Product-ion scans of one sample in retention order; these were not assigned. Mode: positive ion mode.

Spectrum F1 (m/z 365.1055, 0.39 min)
strong (>30%): 85.026 87.927 119.033 140.012 120.958
medium (5-30%): 56.942 113.027 155.897
weak (<5%): 102.972

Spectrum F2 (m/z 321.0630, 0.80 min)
strong (>30%): 61.010 130.065 75.026
medium (5-30%): 170.077 103.052 200.101 107.063

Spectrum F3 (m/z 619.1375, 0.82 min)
strong (>30%): 159.027
medium (5-30%): 61.010 160.029 75.024

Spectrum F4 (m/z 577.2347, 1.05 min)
strong (>30%): 139.068
medium (5-30%): 96.044 196.072 122.040 140.068 260.965
weak (<5%): 267.097 109.035 197.078 68.040 98.048 69.039

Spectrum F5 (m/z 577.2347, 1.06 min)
strong (>30%): 139.068 96.044
medium (5-30%): 122.042 137.050 267.096 68.038 196.068 140.008 203.005 166.059
weak (<5%): 167.064 237.090 197.076 140.070 97.047

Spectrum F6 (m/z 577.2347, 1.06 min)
strong (>30%): 139.068 96.043
medium (5-30%): 196.069 267.100 140.070 68.040 137.055 167.061 285.032 303.052 166.046
weak (<5%): 335.054 130.050 271.048 303.087 98.045 215.049 95.024 125.047 126.052

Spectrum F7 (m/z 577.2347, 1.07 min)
strong (>30%): 139.067 96.043
medium (5-30%): 68.039 244.967 196.068 122.042 167.061 140.074 113.944 257.050 373.046 189.969
weak (<5%): 141.985 125.027 172.055 77.015 370.067 207.065 95.024 103.018 267.100 171.035

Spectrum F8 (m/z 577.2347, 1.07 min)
strong (>30%): 139.067 96.043
medium (5-30%): 196.070 122.043 124.044 68.039 140.071 166.061
weak (<5%): 335.062 249.019

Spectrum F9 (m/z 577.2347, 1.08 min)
strong (>30%): 139.067 96.042
medium (5-30%): 68.037 137.052 267.099 98.051 258.979 196.068 171.032 165.040 221.099 182.056
weak (<5%): 202.999 86.046 302.036 125.027 122.045 123.048

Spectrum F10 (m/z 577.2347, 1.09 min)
strong (>30%): 139.068
medium (5-30%): 96.042 203.004 165.045 267.103 68.038 98.045 299.034
weak (<5%): 219.077 140.067 57.048

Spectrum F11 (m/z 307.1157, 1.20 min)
strong (>30%): 84.072 65.031 53.032 52.022 56.936 154.046 69.036 147.075 93.020
medium (5-30%): 77.029 165.058 121.977 235.056 78.956 119.043 189.075 92.042 287.008 145.062
weak (<5%): 68.960 292.005

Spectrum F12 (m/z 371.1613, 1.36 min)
strong (>30%): 94.054 97.028 96.960 105.058 53.031 121.033 96.030 132.045 119.073 80.041 230.040 111.043 171.085 143.038 205.048
medium (5-30%): 114.031 127.039 94.014 167.068 194.081
weak (<5%): 121.086

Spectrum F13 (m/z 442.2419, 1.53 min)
strong (>30%): 110.046 110.081 84.037 134.078 100.061 86.050
medium (5-30%): 166.024 82.054 53.032 52.995 168.057 74.921 130.049 126.038 160.970 92.038 222.798 91.046 201.104 181.037 142.049 143.043
weak (<5%): 205.788

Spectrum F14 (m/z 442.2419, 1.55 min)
strong (>30%): 110.048 115.040 117.044 105.058 69.024 208.053 307.140 204.778 144.066 205.059 98.046 55.050
medium (5-30%): 88.027 238.101 267.067 219.068 288.037 216.069 190.067 86.051 282.077 197.050

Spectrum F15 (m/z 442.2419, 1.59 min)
strong (>30%): 210.094 100.009 158.078 143.060 226.037 67.042 133.074 204.058 92.037 304.047 214.040 236.127 110.044 131.051 152.946 57.026 106.051 180.055 152.036 77.028 196.081 267.073 131.072 169.051 167.051 129.052 234.091 140.038

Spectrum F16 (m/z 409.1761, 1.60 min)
strong (>30%): 140.023 91.043 149.038 77.029 145.078 115.038 71.050 131.052 106.062 127.024 88.066 69.058 199.091 59.065 55.046 167.040 139.014 98.046 142.034 105.055 316.068 205.048 228.049 154.045 180.051 151.002 238.085 54.031

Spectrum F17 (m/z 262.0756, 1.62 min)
strong (>30%): 53.033 149.983 78.026 105.033 119.023 66.016 92.016
medium (5-30%): 65.032 70.975 104.026 107.048 144.043 67.021 51.019 124.990 88.009 134.031 69.969 54.028 79.049 120.041 158.045 66.025 79.019 93.037 198.221 97.039 90.022

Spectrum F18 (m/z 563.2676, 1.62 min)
strong (>30%): 79.046 252.129 116.038 81.060 180.077 200.044 160.901 72.034 110.056 142.971 119.045 120.065 312.985 173.054 356.076 227.109 97.089 98.966 107.076
medium (5-30%): 387.114 183.073 160.094 249.112 97.055 295.081 167.039 144.031 418.171

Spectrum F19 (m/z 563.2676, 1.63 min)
strong (>30%): 140.050 390.998 70.057 335.086 98.989 179.091 277.063 292.990 93.058 188.026 257.070 216.051 145.048 92.039
medium (5-30%): 207.066 300.080 396.188 167.054 183.079 294.002 218.022 320.999
weak (<5%): 491.022

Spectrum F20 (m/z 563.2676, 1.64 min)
strong (>30%): 73.020 57.061 140.054 146.059 285.010 95.072 297.996 467.011 494.009 239.003 333.090 308.993 463.017 268.067 300.112 436.002 190.100 130.002 120.072 113.003 144.007 297.002 145.082
medium (5-30%): 130.051 508.004 411.029 192.961 93.060

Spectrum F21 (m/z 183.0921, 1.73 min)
strong (>30%): 77.031 89.028 53.033 51.017 63.015 139.040
medium (5-30%): 102.033 78.033 52.024 65.031 75.016 87.014 101.028 52.012 164.030 144.993 80.040 74.007 126.028 98.001 140.033 125.028 67.046 91.043 99.009 113.025 154.049 179.038

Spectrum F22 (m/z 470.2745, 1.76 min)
strong (>30%): 81.060 145.064 57.064 159.055 145.080 55.048 83.040 324.112 206.062 121.079 167.039 109.087 71.052 270.063 267.051 156.069 60.037 270.211 70.055 111.045 124.060
medium (5-30%): 82.051 181.051 84.037 79.045 134.091 204.052 337.128

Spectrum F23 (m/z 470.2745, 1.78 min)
strong (>30%): 69.025 110.052 168.076 54.025 146.070 60.038 255.071 99.047
medium (5-30%): 55.047 119.036 72.036 309.019 85.013 86.052 56.043 81.061 84.036

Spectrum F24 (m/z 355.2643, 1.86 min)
strong (>30%): 91.017 81.036 105.027 79.021 55.031 67.026 93.031 77.007 119.035 117.020
medium (5-30%): 129.014 128.009 143.023 95.045 115.006 142.018 131.031 141.012 59.023 65.012 145.042 103.011 116.012 155.022 157.037 78.010 53.016 68.031

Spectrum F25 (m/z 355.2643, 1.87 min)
strong (>30%): 91.044 105.058 55.048 77.031 79.045 129.055 119.072 128.047 67.046
medium (5-30%): 81.062 131.072 115.042 143.070 142.065 117.056 157.082 93.060 103.043 155.065 106.061 95.074 104.048 116.047 167.068 133.085 168.073 169.083 145.084

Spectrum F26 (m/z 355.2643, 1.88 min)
strong (>30%): 91.043 105.059 67.047 77.032 79.045 55.048
medium (5-30%): 128.050 81.061 141.055 131.070 93.059 115.043 119.071 133.089 143.068 117.057 107.073 53.032 197.109 116.049 160.100 95.074 157.088 65.033 129.055 156.075 109.078 182.086

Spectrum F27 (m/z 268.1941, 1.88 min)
strong (>30%): 168.062 167.053 91.044 118.053 77.031 65.032 66.038 51.018
medium (5-30%): 166.046 128.047 53.034 183.071 140.042 67.041 79.043 92.039 129.053 118.036 107.050 119.050 181.058 139.042 182.071 115.041 106.053 80.040 169.067 102.036

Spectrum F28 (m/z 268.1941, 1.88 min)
strong (>30%): 167.053 168.058 77.030 118.051 117.044
medium (5-30%): 91.044 80.040 166.045 93.048 182.067 65.030 66.038 139.036 128.047 51.014 181.050 143.055 154.046 115.038 130.050 101.026 165.039 107.047 205.947 169.065 129.060 184.072 89.029

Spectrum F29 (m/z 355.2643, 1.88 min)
strong (>30%): 91.044 55.047 105.058 79.045 67.046 77.030 81.060 119.070
medium (5-30%): 155.067 93.060 69.060 103.042 53.033 143.067 117.055 130.058 95.074 128.047 147.095 115.040 142.062 181.084 169.081 133.083 131.069 116.047 141.053 106.059

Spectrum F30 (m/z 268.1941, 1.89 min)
strong (>30%): 167.054 168.062 118.051 77.031 80.039 65.031 91.044
medium (5-30%): 128.048 169.069 166.048 129.053 130.052 51.019 53.032 92.050 107.047 66.037 127.040 182.081 117.045 183.069 116.039 139.037 142.053 78.032 79.045 181.051 180.062

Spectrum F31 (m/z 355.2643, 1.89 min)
strong (>30%): 91.045 79.045 55.048 105.059 67.046 131.069 55.010 129.055 142.062 59.043 107.074 93.058 117.055 153.052 77.030
medium (5-30%): 69.061 80.050 85.055 133.084 94.064 141.055 115.041 128.047 118.064 155.062 120.057 130.063 104.051

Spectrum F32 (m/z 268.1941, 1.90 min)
strong (>30%): 167.054 168.060 91.043 118.051 93.047 80.039 77.029
medium (5-30%): 65.031 66.038 139.039 117.042 115.040 51.016 129.055 183.073 92.039 128.042 141.048 153.046 166.044 105.041 107.048 142.048 116.048 89.029 139.060 140.032 53.031

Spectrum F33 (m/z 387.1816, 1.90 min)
strong (>30%): 105.058 77.029
medium (5-30%): 79.045 103.041 106.060 91.043
weak (<5%): 93.060 78.036 104.049 53.032

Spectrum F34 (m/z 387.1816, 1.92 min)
strong (>30%): 105.058 77.030 79.045
medium (5-30%): 103.042 93.059 106.061 51.017
weak (<5%): 91.044 80.048 65.032 85.017 69.025

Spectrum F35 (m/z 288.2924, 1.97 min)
strong (>30%): 57.064 70.057
medium (5-30%): 55.048 68.041 154.044 167.174 58.058 60.039 56.036

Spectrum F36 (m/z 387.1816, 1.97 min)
strong (>30%): 105.058 77.030 79.045
medium (5-30%): 103.042 91.044 106.061 78.033
weak (<5%): 93.059

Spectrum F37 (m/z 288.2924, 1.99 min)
strong (>30%): 57.064 70.058 55.049
medium (5-30%): 88.066 58.068 55.035 71.063 68.044 69.062
weak (<5%): 102.081 240.303 57.016

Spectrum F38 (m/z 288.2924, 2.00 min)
strong (>30%): 57.064 70.057
medium (5-30%): 58.067 55.035 68.042 56.044 55.047 129.052
weak (<5%): 88.063 71.054 71.077

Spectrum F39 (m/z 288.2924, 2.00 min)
strong (>30%): 57.064 70.057
medium (5-30%): 55.035 55.047 88.067 58.068 71.059 68.042
weak (<5%): 53.033 283.779 56.038

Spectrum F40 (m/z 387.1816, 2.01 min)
strong (>30%): 105.058 77.030 79.045
medium (5-30%): 103.042 80.048 78.033 65.031 91.044 55.049
weak (<5%): 106.062 51.016 70.058 104.046

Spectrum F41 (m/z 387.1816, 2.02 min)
strong (>30%): 105.058 77.030 79.045
medium (5-30%): 103.042 106.061 80.049 51.017 91.044

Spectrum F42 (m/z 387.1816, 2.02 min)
strong (>30%): 105.058 79.045 77.029
medium (5-30%): 103.042 106.060 80.047
weak (<5%): 91.044 78.035 51.016

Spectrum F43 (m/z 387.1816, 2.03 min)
strong (>30%): 105.058 77.030 79.045
medium (5-30%): 103.042 106.062
weak (<5%): 91.043

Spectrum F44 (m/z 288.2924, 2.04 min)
strong (>30%): 70.056 57.063
medium (5-30%): 55.048 58.066 56.042 58.058 68.043 55.034 88.063 69.063
weak (<5%): 77.028 95.069 231.074 166.998 105.093

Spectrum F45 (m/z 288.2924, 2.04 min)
strong (>30%): 70.057 57.064
medium (5-30%): 55.035 55.048 58.066 53.033 240.213 60.036
weak (<5%): 56.041 106.072 68.042 71.059 91.039 72.071

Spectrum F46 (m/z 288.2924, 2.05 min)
strong (>30%): 57.064 70.057
medium (5-30%): 58.058 101.060 56.050 55.036 68.041 55.048 236.834 173.076 53.032 79.043 102.080
weak (<5%): 165.080 282.336

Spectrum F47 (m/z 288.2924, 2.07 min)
strong (>30%): 70.058 57.063
medium (5-30%): 53.032 55.047 60.037 55.036

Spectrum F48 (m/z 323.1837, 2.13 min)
strong (>30%): 67.026 139.992 79.021 77.007 55.031 201.976 65.012
medium (5-30%): 115.005 118.018 91.015 95.010 105.027 166.995 53.016 173.021 116.011 81.001 153.999 137.007 83.013 142.015 121.015
weak (<5%): 163.003

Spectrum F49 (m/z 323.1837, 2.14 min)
strong (>30%): 77.007 91.017 55.033
medium (5-30%): 67.027 78.014 95.010 65.011 80.024 119.032 56.033 130.017 53.016 69.006 81.036 128.009 93.033 79.021 168.009 69.040 142.009 137.002 52.981 105.027 139.994 57.047 131.032 117.021 141.013

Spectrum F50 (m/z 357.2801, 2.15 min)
strong (>30%): 91.016 67.026 55.031 105.026 79.021 93.030 77.006 81.036
medium (5-30%): 95.046 107.041 69.040 117.021 119.037 129.016 65.009 104.018 53.016 116.013 80.024 106.031 78.011 128.008 143.026 133.047 71.020 159.048 145.041 103.012

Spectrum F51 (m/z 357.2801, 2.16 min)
strong (>30%): 55.031 67.027 91.017 79.022 105.025 77.007 81.036 93.030
medium (5-30%): 95.047 117.021 119.035 131.031 65.011 107.041 82.038 85.029 80.022 53.016 133.046 145.040 69.041 104.019 103.010 129.015 92.021 80.029
weak (<5%): 143.024 68.028

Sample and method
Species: Antarctic bacteria
Acquired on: Agilent QTOF
Dataset: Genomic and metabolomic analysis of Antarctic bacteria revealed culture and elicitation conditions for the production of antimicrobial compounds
